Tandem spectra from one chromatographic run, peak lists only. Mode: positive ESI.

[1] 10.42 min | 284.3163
idx|mz|RA
1|234.2218|100
2|266.2872|89
3|238.8775|76
4|282.1475|76
5|247.1703|72
6|233.9052|68
7|114.1261|66
8|279.8978|65
9|216.9258|63
10|237.1825|62
11|243.8770|62
12|265.1290|59
13|202.9776|58
14|209.1080|58
15|263.0268|56
16|265.2457|56
17|184.2301|55
18|242.2513|55

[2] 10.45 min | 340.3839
idx|mz|RA
1|338.3410|100
2|191.1939|41
3|301.8663|35
4|261.0487|35
5|112.1216|34
6|181.1635|33
7|292.1974|32
8|282.2712|31
9|104.9649|29
10|270.2411|28
11|292.2893|28
12|337.0984|28

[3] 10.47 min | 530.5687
idx|mz|RA
1|226.9487|100
2|158.9635|24
3|528.5455|16
4|430.9144|15
5|508.3266|15
6|496.8025|13
7|132.9870|13
8|193.1085|12
9|352.3435|12
10|461.3843|12
11|316.3054|12
12|226.9838|12
13|485.4062|11
14|334.3380|11
15|184.8817|10
16|374.8986|10
17|144.9783|10
18|352.8144|10

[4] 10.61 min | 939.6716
idx|mz|RA
1|226.9477|100
2|661.4004|42
3|362.9265|39
4|158.9634|34
5|634.8672|32
6|219.1771|26
7|770.8312|26
8|431.3455|23
9|937.3640|23
10|593.5187|22
11|294.9338|22
12|566.8816|21
13|372.7360|20
14|340.9753|20
15|734.7951|20
16|662.4130|19
17|862.7867|19
18|922.9805|19

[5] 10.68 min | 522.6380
idx|mz|RA
1|184.8869|100
2|388.8506|67
3|320.8598|64
4|520.5774|61
5|282.3156|46
6|270.3126|41
7|404.1917|33
8|456.8432|33
9|210.1469|30
10|317.2168|30
11|226.9499|28
12|369.2032|28
13|270.2779|27
14|271.3120|25
15|158.9701|24
16|312.8226|24
17|518.9368|24
18|222.9756|23

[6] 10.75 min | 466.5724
idx|mz|RA
1|226.9527|100
2|366.3810|48
3|332.9999|45
4|385.2459|45
5|361.8997|44
6|363.0364|41
7|197.9253|39
8|464.5086|39
9|242.8493|39
10|252.8785|36
11|464.3236|36
12|373.8548|35
13|463.7681|34
14|363.9205|32
15|123.0272|32
16|192.9286|32
17|356.8366|32
18|293.6926|31

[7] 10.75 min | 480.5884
idx|mz|RA
1|228.2387|100
2|328.3711|92
3|242.2759|88
4|254.2697|84
5|172.1179|80
6|447.0648|80
7|183.2130|78
8|365.2543|78
9|464.5241|78
10|334.8146|75
11|441.2896|73
12|466.0124|73
13|362.9302|71
14|226.9417|69
15|435.9061|65
16|364.3032|55

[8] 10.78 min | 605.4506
idx|mz|RA
1|225.0771|100
2|207.0643|82
3|603.4024|61
4|200.9532|59
5|433.2525|54
6|133.0629|51
7|434.2544|50
8|189.0531|49
9|179.0642|45
10|545.3817|39
11|161.0527|35
12|180.0750|31
13|435.2609|31
14|548.2960|31
15|336.9123|31
16|493.2883|31
17|200.8567|30
18|472.8884|30

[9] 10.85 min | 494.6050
idx|mz|RA
1|226.9510|100
2|158.9649|42
3|492.5465|34
4|362.9270|25
5|403.2097|19
6|270.3116|19
7|115.9107|17
8|460.3001|16
9|233.8174|15
10|489.8079|15
11|188.9034|15
12|244.2850|14
13|422.7920|14
14|456.0656|14
15|242.2760|14
16|259.9251|14
17|381.8174|13
18|254.2927|13

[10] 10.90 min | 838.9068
idx|mz|RA
1|226.9512|100
2|566.8881|27
3|702.8695|21
4|430.9084|18
5|243.9427|17
6|634.8836|17
7|498.8968|15
8|703.8543|15
9|294.9369|14
10|362.9209|14
11|634.3744|11
12|195.2496|9
13|363.9286|9
14|508.5515|9
15|585.4645|9
16|530.8450|8
17|654.2423|8
18|200.9498|8

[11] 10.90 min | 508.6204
idx|mz|RA
1|485.1085|100
2|506.5569|93
3|185.8904|91
4|382.8596|89
5|316.3765|85
6|274.9170|82
7|326.8335|80
8|488.2785|80
9|439.1476|78
10|350.2959|76
11|252.8726|75
12|228.2361|73
13|308.8778|73
14|487.2719|73
15|217.1091|71
16|506.3502|71
17|335.2268|69
18|185.1499|67

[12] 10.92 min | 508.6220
idx|mz|RA
1|226.9506|100
2|156.9359|63
3|239.1640|58
4|148.0016|56
5|449.8054|56
6|256.2646|55
7|304.9904|54
8|417.7612|54
9|252.8760|51
10|306.8989|50
11|443.0772|50
12|344.7940|49
13|371.1708|49
14|506.3417|49
15|253.0374|47
16|307.9030|47
17|256.2896|46
18|345.9147|46

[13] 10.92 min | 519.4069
idx|mz|RA
1|517.3725|100
2|471.3346|75
3|185.1365|73
4|356.0635|70
5|407.2318|60
6|516.3658|60
7|308.2803|59
8|184.8902|56
9|270.3071|55
10|295.1105|55
11|516.5359|55
12|352.8412|53
13|491.2961|53
14|284.8993|51
15|339.9149|50
16|357.7743|48
17|454.8592|48
18|517.5125|46

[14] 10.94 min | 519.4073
idx|mz|RA
1|407.2408|100
2|517.3168|59
3|517.3719|55
4|516.5534|51
5|184.8954|42
6|270.3171|42
7|317.9039|42
8|477.3198|36
9|422.1941|35
10|429.1745|35
11|489.9685|34
12|143.9378|33
13|268.3021|33
14|517.4360|33
15|516.8248|33
16|517.4752|32
17|279.0838|31
18|125.9116|30

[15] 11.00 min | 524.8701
idx|mz|RA
1|522.5938|100
2|320.8618|19
3|184.8830|8
4|388.8509|8
5|270.3125|8
6|456.8412|7
7|252.8755|5
8|263.1166|5
9|264.2639|5
10|508.5319|5
11|455.3032|5
12|521.5966|5
13|186.8895|5
14|210.2285|4
15|280.2979|4
16|318.9116|4
17|270.3354|4
18|447.8008|4

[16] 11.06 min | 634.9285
idx|mz|RA
1|226.9496|100
2|430.9104|55
3|362.9244|39
4|158.9654|24
5|633.4205|20
6|431.9154|12
7|50.0449|12
8|294.9361|10
9|135.0003|10
10|236.0464|10
11|90.9756|9
12|521.2991|9
13|158.9890|8
14|364.9271|8
15|430.8410|8
16|566.8769|8
17|622.6728|8
18|631.4449|8

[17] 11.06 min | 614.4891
idx|mz|RA
1|390.1901|100
2|502.3121|96
3|611.4239|79
4|226.9486|66
5|612.4218|50
6|503.3351|50
7|281.0517|49
8|584.3657|47
9|548.0804|45
10|311.9206|44
11|476.7451|43
12|611.2881|43
13|158.9639|42
14|180.0987|41
15|544.3223|41
16|612.5508|41
17|446.2244|39
18|471.3936|39

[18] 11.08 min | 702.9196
idx|mz|RA
1|226.9501|100
2|430.9125|76
3|158.9618|33
4|362.9280|22
5|566.8890|16
6|294.9441|12
7|228.9637|12
8|431.9174|11
9|700.4695|10
10|498.8991|10
11|669.9620|10
12|701.3740|9
13|256.1294|8
14|207.1667|8
15|184.8842|7
16|284.8177|7
17|336.9299|7
18|670.4773|7

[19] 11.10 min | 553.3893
idx|mz|RA
1|497.2788|100
2|498.2804|30
3|550.6208|16
4|550.5887|11
5|499.2810|11
6|226.9547|10
7|441.2124|10
8|464.5163|10
9|510.5495|9
10|420.8775|6
11|437.2886|6
12|217.1203|6
13|268.3009|6
14|282.3143|6
15|380.3279|6
16|385.1519|6
17|441.1216|6
18|441.3683|5

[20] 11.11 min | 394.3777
idx|mz|RA
1|158.9630|100
2|226.9482|42
3|347.7827|38
4|160.9706|33
5|227.0442|30
6|322.2732|29
7|195.1135|28
8|392.2157|28
9|134.0971|27
10|282.2182|27
11|333.2078|26
12|352.8159|25
13|335.2307|23
14|95.0680|22
15|323.2581|19

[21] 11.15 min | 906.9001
idx|mz|RA
1|226.9492|100
2|634.8759|34
3|566.8903|23
4|770.8426|22
5|362.9313|21
6|702.8657|20
7|158.9642|20
8|498.8973|18
9|430.9103|16
10|227.9580|13
11|772.8553|11
12|336.9480|11
13|432.9212|11
14|771.8425|11
15|243.9403|10
16|524.8239|10
17|48.0545|10
18|634.9344|10

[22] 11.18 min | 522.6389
idx|mz|RA
1|520.5836|100
2|184.8860|85
3|226.9482|70
4|270.3145|68
5|320.8564|49
6|516.0574|48
7|388.8441|47
8|519.3574|45
9|284.2924|40
10|519.8351|40
11|479.8291|38
12|498.9073|38
13|252.8724|36
14|320.9432|36
15|513.9888|36
16|270.2843|35
17|485.8027|35
18|456.8460|34

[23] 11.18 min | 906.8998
idx|mz|RA
1|226.9500|100
2|634.8877|47
3|430.9091|36
4|362.9301|32
5|566.8858|28
6|702.8557|19
7|227.9543|17
8|498.9040|17
9|294.9358|16
10|158.9633|14
11|703.8693|12
12|500.9116|11
13|797.7026|11
14|770.8489|10
15|326.8710|10
16|583.3872|9
17|227.0036|9
18|536.8655|9

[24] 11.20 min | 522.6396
idx|mz|RA
1|184.8878|100
2|282.3138|68
3|271.3178|66
4|519.3557|65
5|158.9611|64
6|520.5851|62
7|144.9874|58
8|317.9170|54
9|517.0764|52
10|282.2703|51
11|387.1302|49
12|520.7985|49
13|362.9256|47
14|312.0080|43
15|349.4048|43
16|270.3257|42
17|320.8668|42
18|213.0890|41

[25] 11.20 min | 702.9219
idx|mz|RA
1|226.9501|100
2|430.9134|84
3|158.9618|56
4|362.9240|47
5|498.9014|35
6|566.8837|18
7|700.4743|14
8|262.1488|13
9|90.9793|13
10|669.4459|12
11|180.8470|11
12|179.1009|11
13|366.9061|11
14|476.2144|11
15|158.8959|11
16|179.1488|11
17|515.7377|11
18|669.4820|11

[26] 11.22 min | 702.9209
idx|mz|RA
1|430.9156|100
2|226.9522|80
3|498.9008|71
4|158.9636|49
5|362.9266|49
6|566.8954|21
7|431.9134|21
8|634.8713|20
9|700.4791|17
10|227.9565|13
11|432.9306|11
12|431.0279|9
13|700.6959|9
14|665.4279|8
15|248.8065|8
16|567.1284|8
17|146.1200|8
18|476.2336|8

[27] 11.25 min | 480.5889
idx|mz|RA
1|478.5515|100
2|271.3255|80
3|477.4904|73
4|254.2893|71
5|243.9303|70
6|317.8616|64
7|150.1325|63
8|280.9123|61
9|371.1667|61
10|216.9157|60
11|241.0945|60
12|478.2424|59
13|226.9529|56
14|242.9243|56
15|411.1205|54
16|282.3184|53
17|342.7532|50
18|478.5177|49

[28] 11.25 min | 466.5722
idx|mz|RA
1|252.8822|100
2|226.9473|65
3|357.1495|48
4|399.2309|47
5|294.9429|44
6|306.3612|44
7|350.2476|41
8|135.0492|39
9|180.9977|39
10|243.9397|37
11|464.5159|35
12|284.8118|34
13|421.3442|34
14|264.1160|33
15|158.9618|32
16|296.3322|31
17|329.2409|31
18|445.2455|31

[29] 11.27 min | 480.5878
idx|mz|RA
1|226.9572|100
2|375.0295|83
3|470.1936|81
4|356.9533|79
5|371.9487|79
6|428.3540|79
7|254.8764|78
8|303.8057|72
9|442.7663|72
10|459.3259|71
11|413.3301|69
12|254.2984|67
13|256.3000|67
14|462.2096|67
15|441.2935|64
16|463.2156|64
17|242.9301|62
18|262.8622|62

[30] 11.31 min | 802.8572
idx|mz|RA
1|226.9524|100
2|430.9125|34
3|362.9212|25
4|158.9607|16
5|498.9033|13
6|243.9430|11
7|146.1119|10
8|227.9599|10
9|294.9375|10
10|277.1460|10
11|391.3256|10
12|420.8300|9
13|770.8588|9
14|247.1020|9
15|344.8126|9
16|458.0527|9
17|446.8810|8
18|622.8191|8

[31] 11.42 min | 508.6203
idx|mz|RA
1|254.1494|100
2|505.3069|91
3|236.8363|90
4|268.3046|85
5|340.3658|81
6|239.0159|78
7|285.1004|76
8|501.4490|75
9|242.2823|71
10|245.0410|71
11|506.5432|69
12|226.9659|68
13|471.7983|68
14|505.5189|68
15|215.2070|66
16|327.2256|66
17|352.8630|66
18|257.2754|64

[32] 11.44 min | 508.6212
idx|mz|RA
1|371.1710|100
2|228.2419|92
3|90.9796|89
4|242.2885|80
5|258.2812|80
6|273.7993|79
7|211.0696|75
8|250.8825|75
9|471.2820|75
10|290.1565|74
11|490.5456|74
12|505.5038|72
13|240.2699|70
14|489.8098|70
15|256.2537|69
16|270.3186|69
17|226.9478|67
18|416.0335|67

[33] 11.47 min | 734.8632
idx|mz|RA
1|226.9513|100
2|430.9149|33
3|362.9232|23
4|158.9640|21
5|498.9061|17
6|702.8705|14
7|700.4640|11
8|510.8744|11
9|622.7834|10
10|389.3315|10
11|699.9980|10
12|465.8971|10
13|320.3322|9
14|159.9569|9
15|336.9269|9
16|194.0057|8
17|634.9058|8
18|698.5059|8

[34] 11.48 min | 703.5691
idx|mz|RA
1|226.9502|100
2|430.9132|91
3|591.3846|41
4|158.9630|40
5|362.9279|26
6|498.8940|24
7|566.8786|21
8|479.2606|15
9|592.4017|15
10|363.9317|12
11|431.9212|12
12|699.4905|10
13|634.8765|10
14|593.3968|8
15|480.2658|7
16|367.1212|7
17|461.2419|7
18|537.9211|7

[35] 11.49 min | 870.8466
idx|mz|RA
1|226.9503|100
2|430.9111|33
3|362.9311|26
4|158.9666|25
5|566.8860|22
6|634.8816|15
7|702.8566|14
8|322.8593|12
9|762.5566|12
10|174.9392|12
11|867.5728|11
12|437.7602|11
13|498.8940|11
14|558.8836|11
15|159.9671|10
16|90.9778|10
17|196.1323|10
18|200.9471|10

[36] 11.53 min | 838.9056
idx|mz|RA
1|226.9502|100
2|158.9635|33
3|566.8873|23
4|702.8644|19
5|294.9379|15
6|498.8963|13
7|634.8848|12
8|430.9137|11
9|835.5899|10
10|362.9284|9
11|703.5008|8
12|215.8557|7
13|472.8907|7
14|568.0622|6
15|388.2288|6
16|770.8528|6
17|226.0703|6
18|613.5007|6

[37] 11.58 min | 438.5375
idx|mz|RA
1|186.1808|100
2|400.8615|94
3|306.8969|87
4|371.1667|85
5|242.9296|78
6|267.0146|76
7|369.1629|74
8|112.1087|72
9|416.6782|70
10|218.9156|67

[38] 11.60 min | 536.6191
idx|mz|RA
1|284.2930|100
2|256.2661|82
3|533.8215|66
4|285.2912|52
5|265.9675|48
6|280.8679|40
7|497.2806|40
8|533.3210|39
9|310.8562|37
10|318.7968|37
11|466.8498|37
12|534.8125|37
13|257.2612|36
14|489.8129|35
15|308.8104|33
16|438.1042|33
17|467.7963|33
18|472.9630|33

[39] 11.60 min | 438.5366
idx|mz|RA
1|394.1952|100
2|268.0399|98
3|249.7200|71
4|302.0282|70
5|214.2470|68
6|371.1616|66
7|376.2592|66
8|372.2781|64
9|297.6859|62

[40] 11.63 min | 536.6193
idx|mz|RA
1|284.2902|100
2|226.9494|95
3|534.3309|80
4|534.5569|62
5|533.8307|61
6|487.8349|58
7|533.3249|56
8|254.2831|55
9|340.3510|52
10|214.2217|51
11|361.4314|51
12|336.8177|49
13|453.7719|48
14|294.7107|47
15|336.9215|47
16|432.7737|47
17|493.3627|46
18|265.9727|45

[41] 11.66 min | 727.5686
idx|mz|RA
1|685.4390|100
2|686.4423|51
3|687.4433|18
4|226.9542|8
5|477.3228|7
6|235.0888|5
7|618.3883|5
8|684.9928|5
9|704.4739|5
10|723.5869|5
11|107.9614|5
12|688.4515|5
13|724.9918|5
14|332.1924|4
15|498.8965|4
16|725.8441|4
17|135.1098|4
18|391.2892|4

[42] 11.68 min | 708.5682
idx|mz|RA
1|495.2648|100
2|663.4550|40
3|439.2017|39
4|226.9509|36
5|664.4533|35
6|496.2735|32
7|551.3331|26
8|665.4503|20
9|440.1996|17
10|705.5298|16
11|607.3872|15
12|326.3738|11
13|604.8276|11
14|643.4205|11
15|572.9265|11
16|242.9206|10
17|377.3159|10
18|705.4825|10

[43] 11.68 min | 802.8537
idx|mz|RA
1|226.9509|100
2|430.9108|40
3|362.9276|36
4|498.8974|26
5|566.8849|22
6|158.9623|20
7|431.9142|20
8|634.8770|16
9|235.1585|14
10|278.1809|13
11|226.9995|12
12|663.4675|12
13|799.5933|12
14|762.7502|12
15|77.0076|11
16|146.1196|11
17|583.7335|10
18|176.1102|10

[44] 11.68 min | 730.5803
idx|mz|RA
1|686.4379|100
2|685.4343|63
3|687.4446|37
4|226.9503|14
5|688.4435|9
6|158.9628|7
7|430.9122|7
8|728.0099|5
9|728.5190|5
10|727.5079|5
11|362.9263|5
12|524.8281|5
13|729.0189|3
14|221.0776|3
15|285.8544|3
16|495.2799|3
17|391.2837|3
18|689.4612|3

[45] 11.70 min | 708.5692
idx|mz|RA
1|495.2645|100
2|663.4521|86
3|551.3266|73
4|496.2682|48
5|607.3918|38
6|439.2017|30
7|664.4545|30
8|552.3301|25
9|665.4536|13
10|383.1443|11
11|440.2088|11
12|608.3926|10
13|497.2761|9
14|705.4905|8
15|226.9537|8
16|704.5109|8
17|706.4836|7
18|404.9114|7

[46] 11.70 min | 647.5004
idx|mz|RA
1|535.3200|100
2|158.9633|40
3|447.8943|27
4|645.4220|26
5|537.3379|24
6|226.9474|21
7|465.2094|19
8|213.0786|18
9|536.3359|18
10|430.9161|18
11|591.3843|18
12|423.2057|17
13|175.9538|17
14|576.4837|17
15|201.0709|16
16|310.9094|16
17|336.2328|16
18|211.0579|15

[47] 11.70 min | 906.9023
idx|mz|RA
1|226.9486|100
2|430.9146|34
3|362.9298|27
4|634.8694|22
5|634.9069|22
6|498.9016|22
7|702.8578|21
8|158.9633|16
9|770.8498|15
10|294.9381|14
11|634.9551|11
12|685.4130|11
13|696.8492|9
14|297.0755|9
15|399.1546|9
16|241.1713|8
17|661.3108|8
18|227.9532|8

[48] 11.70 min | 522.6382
idx|mz|RA
1|184.8871|100
2|182.8953|75
3|520.5691|71
4|254.2804|56
5|268.3076|46
6|430.9116|46
7|485.3621|45
8|261.9981|44
9|259.9918|43
10|519.8340|43
11|158.8612|42
12|266.2643|39
13|372.1905|39
14|388.8364|39
15|181.9438|38
16|271.3169|37
17|414.7636|37
18|284.3010|36

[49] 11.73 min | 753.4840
idx|mz|RA
1|685.4348|100
2|686.4382|66
3|226.9491|32
4|709.3738|16
5|687.4481|16
6|158.9635|14
7|711.3763|11
8|710.3728|11
9|685.3065|10
10|615.3144|9
11|688.4446|9
12|725.4421|9
13|481.2005|8
14|190.9459|8
15|284.9720|8
16|321.8540|8
17|688.0549|8
18|570.9007|7

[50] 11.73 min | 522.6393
idx|mz|RA
1|270.3178|100
2|386.8643|100
3|182.8923|89
4|520.4901|86
5|186.8811|82
6|478.5237|81
7|271.3213|77
8|457.1097|77
9|519.2649|74
10|184.8878|70
11|226.9522|68
12|253.8823|67
13|330.8384|67
14|388.8542|67
15|216.9208|65
16|520.5862|65
17|254.2821|63
18|482.5111|63

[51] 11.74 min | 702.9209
idx|mz|RA
1|430.9134|100
2|701.4066|65
3|226.9505|62
4|663.4522|40
5|362.9251|37
6|495.2641|36
7|158.9625|36
8|566.8893|23
9|498.9013|22
10|431.9197|16
11|634.8812|16
12|439.1994|10
13|551.3258|9
14|700.4790|9
15|227.9548|8
16|294.9360|8
17|591.3987|7
18|635.8933|7

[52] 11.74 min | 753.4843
idx|mz|RA
1|685.4348|100
2|686.4404|52
3|226.9514|26
4|687.4456|17
5|751.5068|12
6|685.5204|10
7|336.9375|7
8|751.1069|7
9|589.6462|6
10|676.9764|6
11|94.0638|6
12|107.9650|6
13|362.9214|6
14|448.9268|6
15|653.1881|6
16|685.1307|6
17|749.5279|5
18|294.9560|5

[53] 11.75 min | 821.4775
idx|mz|RA
1|685.4342|100
2|226.9507|29
3|686.4337|24
4|686.5153|13
5|310.9129|8
6|638.8577|8
7|686.7468|7
8|163.1345|7
9|161.1053|7
10|685.7090|7
11|265.0997|6
12|157.0788|6
13|447.9153|6
14|488.8453|6
15|164.1267|6
16|578.5882|6
17|615.6068|6
18|689.4246|6

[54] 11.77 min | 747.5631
idx|mz|RA
1|251.0897|100
2|430.9099|95
3|226.9494|63
4|685.4301|60
5|447.9026|52
6|233.0822|48
7|362.9237|40
8|554.3914|40
9|637.3842|39
10|575.3605|33
11|566.8972|31
12|416.7517|31
13|687.4832|31
14|159.0793|30
15|495.2638|30
16|122.0974|30
17|208.1103|28
18|688.4926|28

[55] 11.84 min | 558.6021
idx|mz|RA
1|556.5405|100
2|243.1782|66
3|352.8980|66
4|162.9457|54
5|226.9532|54
6|555.4296|52
7|216.9282|51
8|481.2492|51
9|284.8381|50
10|426.4119|49
11|158.9609|48
12|199.9070|47
13|264.1025|47
14|353.0871|47
15|415.2825|47
16|174.9494|45
17|363.1729|45
18|521.7766|45

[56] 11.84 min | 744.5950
idx|mz|RA
1|233.0820|100
2|269.1008|67
3|226.9506|64
4|575.3517|57
5|251.0920|50
6|572.3918|50
7|684.5128|48
8|687.4764|43
9|200.9488|37
10|403.2058|37
11|205.0910|31
12|463.2263|28
13|305.1832|27
14|742.5181|26
15|149.0958|25
16|362.9195|25
17|215.0842|25
18|635.3765|24

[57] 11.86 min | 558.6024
idx|mz|RA
1|226.9481|100
2|556.7063|55
3|216.9292|54
4|526.3373|51
5|243.0355|50
6|158.9584|49
7|354.8960|49
8|556.4528|49
9|283.0741|48
10|556.5373|44
11|162.9407|40
12|480.9307|38
13|556.9271|38
14|148.9956|37
15|334.3087|37
16|358.1463|37
17|555.8417|37
18|352.8936|36

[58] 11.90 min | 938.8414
idx|mz|RA
1|226.9522|100
2|498.9050|23
3|702.8514|20
4|362.9286|19
5|430.9149|18
6|566.8741|17
7|634.8755|16
8|158.9609|16
9|420.8857|13
10|771.6772|13
11|296.8215|12
12|253.0968|12
13|807.9520|11
14|703.8535|11
15|770.8420|11
16|353.0532|11
17|805.8207|11
18|277.1460|10

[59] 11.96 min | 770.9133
idx|mz|RA
1|226.9501|100
2|498.9016|62
3|430.9111|46
4|566.8914|43
5|158.9635|33
6|362.9258|31
7|634.8688|28
8|432.9263|18
9|228.9551|16
10|431.9185|15
11|568.8879|12
12|553.3357|11
13|108.0810|10
14|437.1937|10
15|336.9342|10
16|629.0969|9
17|360.9316|9
18|528.7926|9

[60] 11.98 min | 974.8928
idx|mz|RA
1|226.9495|100
2|362.9205|33
3|158.9615|31
4|351.1082|31
5|702.8633|27
6|703.8539|21
7|566.8898|21
8|770.8372|19
9|913.6676|19
10|838.8301|18
11|634.8776|17
12|430.9129|17
13|333.0939|14
14|915.6835|14
15|801.5374|12
16|353.1102|12
17|227.9508|11
18|518.4302|10

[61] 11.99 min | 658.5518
idx|mz|RA
1|225.0750|100
2|601.4413|55
3|489.3134|44
4|602.4443|32
5|549.3416|27
6|207.0636|26
7|656.4784|25
8|546.3718|22
9|226.9512|21
10|437.2112|21
11|189.0528|19
12|179.0685|18
13|226.0751|17
14|377.1854|16
15|378.1920|14
16|197.0819|13
17|320.1137|12
18|456.8370|11

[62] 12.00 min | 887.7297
idx|mz|RA
1|226.9501|100
2|430.9150|40
3|158.9633|27
4|776.5431|25
5|566.8818|22
6|634.8763|20
7|447.8978|20
8|770.8559|19
9|177.0455|19
10|362.9218|19
11|658.4826|17
12|332.9596|16
13|334.2063|16
14|775.5287|16
15|719.8729|15
16|294.9282|15
17|353.0679|15
18|702.8663|15

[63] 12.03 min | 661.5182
idx|mz|RA
1|659.5028|100
2|658.5009|96
3|225.0748|77
4|226.9476|62
5|207.0640|61
6|489.3167|51
7|179.0688|37
8|601.4406|36
9|490.3214|33
10|550.3428|25
11|226.0805|24
12|377.2012|22
13|549.3404|22
14|161.0567|20
15|430.9097|18
16|460.8967|18
17|243.0844|18
18|378.1854|17

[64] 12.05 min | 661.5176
idx|mz|RA
1|225.0762|100
2|658.5032|88
3|659.5043|55
4|489.3188|45
5|362.9344|44
6|601.4435|41
7|549.3384|29
8|226.9517|28
9|207.0615|25
10|377.1896|23
11|549.3818|22
12|434.2671|22
13|547.3745|22
14|416.2491|20
15|546.3752|18
16|524.8160|18
17|378.2154|17
18|490.3167|16

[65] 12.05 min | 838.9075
idx|mz|RA
1|226.9500|100
2|566.8890|58
3|702.8623|37
4|362.9221|33
5|430.9111|29
6|634.8832|18
7|294.9354|16
8|158.9646|15
9|498.8914|14
10|782.5520|13
11|770.8557|13
12|748.1754|11
13|430.9984|10
14|90.9738|9
15|137.9415|9
16|328.1600|9
17|175.1277|8
18|269.9794|8

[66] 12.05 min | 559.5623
idx|mz|RA
1|559.5634|100
2|226.9485|25
3|216.9222|24
4|357.1376|22
5|516.5076|19
6|140.9615|19
7|488.3307|18
8|200.9439|15
9|529.9644|15
10|358.9603|15
11|521.3450|15
12|489.2943|14
13|511.5443|14
14|430.8869|14
15|437.8510|13
16|158.9637|13
17|268.9601|12
18|215.1047|12

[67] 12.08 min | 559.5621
idx|mz|RA
1|158.9657|100
2|226.9536|96
3|156.0965|64
4|420.8871|58
5|510.5365|55
6|347.2960|48
7|557.1197|48
8|357.1376|46
9|330.8473|43
10|353.0536|42
11|252.8754|41
12|511.7829|41
13|203.9000|40
14|388.2245|40
15|488.9466|40
16|383.6579|39
17|557.0727|39
18|326.8789|36

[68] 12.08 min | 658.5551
idx|mz|RA
1|225.0755|100
2|226.0750|32
3|226.9464|32
4|489.3287|32
5|546.3694|32
6|549.3372|30
7|601.4496|28
8|490.3107|27
9|547.3708|27
10|207.0628|24
11|377.2047|23
12|230.9286|23
13|243.9424|23
14|437.2199|20
15|615.9724|20
16|550.3338|19
17|184.8871|18
18|161.0553|17

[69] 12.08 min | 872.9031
idx|mz|RA
1|226.9499|100
2|430.9166|28
3|362.9239|27
4|566.8864|25
5|702.8694|24
6|158.9643|15
7|634.8809|13
8|838.8317|13
9|363.9316|11
10|498.8968|11
11|567.9131|10
12|466.2618|9
13|686.9969|9
14|635.8744|8
15|211.1302|8
16|175.1285|8
17|317.9320|8
18|326.8691|8

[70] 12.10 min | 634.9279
idx|mz|RA
1|226.9521|100
2|362.9250|46
3|430.9161|41
4|158.9653|39
5|498.9012|25
6|566.8790|13
7|633.4196|10
8|510.5696|9
9|228.9483|8
10|460.2959|8
11|259.1204|8
12|568.9079|7
13|143.9859|7
14|363.9331|7
15|597.5369|7
16|538.3279|7
17|270.9162|7
18|282.3260|7

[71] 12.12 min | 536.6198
idx|mz|RA
1|284.2930|100
2|285.2970|87
3|533.8293|50
4|310.3157|40
5|533.3367|39
6|533.3758|37
7|534.5991|36
8|298.3197|34
9|492.4531|34
10|519.5852|34
11|226.9521|33
12|367.4308|33
13|464.5272|33
14|533.9919|32
15|453.7753|30
16|268.2956|29
17|277.2059|29
18|332.9540|29

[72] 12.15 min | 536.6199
idx|mz|RA
1|284.2932|100
2|533.8403|75
3|226.9505|74
4|534.3716|57
5|534.6049|56
6|270.3195|54
7|208.8822|52
8|283.3214|50
9|365.7946|50
10|504.8503|49
11|254.2842|48
12|285.2979|48
13|420.8656|46
14|533.3355|46
15|534.5591|46
16|326.3582|44
17|469.1626|44
18|281.2988|43

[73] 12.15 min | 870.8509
idx|mz|RA
1|226.9487|100
2|362.9242|35
3|430.9142|24
4|702.8516|22
5|566.8948|20
6|158.9648|17
7|634.8816|15
8|635.9032|14
9|292.9718|13
10|567.8940|13
11|227.9652|12
12|377.2179|11
13|498.9019|11
14|747.6798|10
15|490.3424|10
16|294.9343|9
17|549.4795|9
18|834.6097|9

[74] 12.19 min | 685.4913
idx|mz|RA
1|226.9508|100
2|158.9639|62
3|362.9475|59
4|225.9719|33
5|498.8925|32
6|683.6150|32
7|683.4351|31
8|502.2614|30
9|618.8667|28
10|217.1210|28
11|650.8978|28
12|682.0028|28
13|666.4438|26
14|515.8668|26
15|379.9334|25
16|644.3743|25
17|609.7462|24
18|236.1267|24

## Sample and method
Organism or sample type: Cyanobacteria
MS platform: maXis
Preparation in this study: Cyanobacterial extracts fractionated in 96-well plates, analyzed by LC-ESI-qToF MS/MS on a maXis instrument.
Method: LC-ESI-qToF MS/MS, maXis
Project: Cyanobacteria
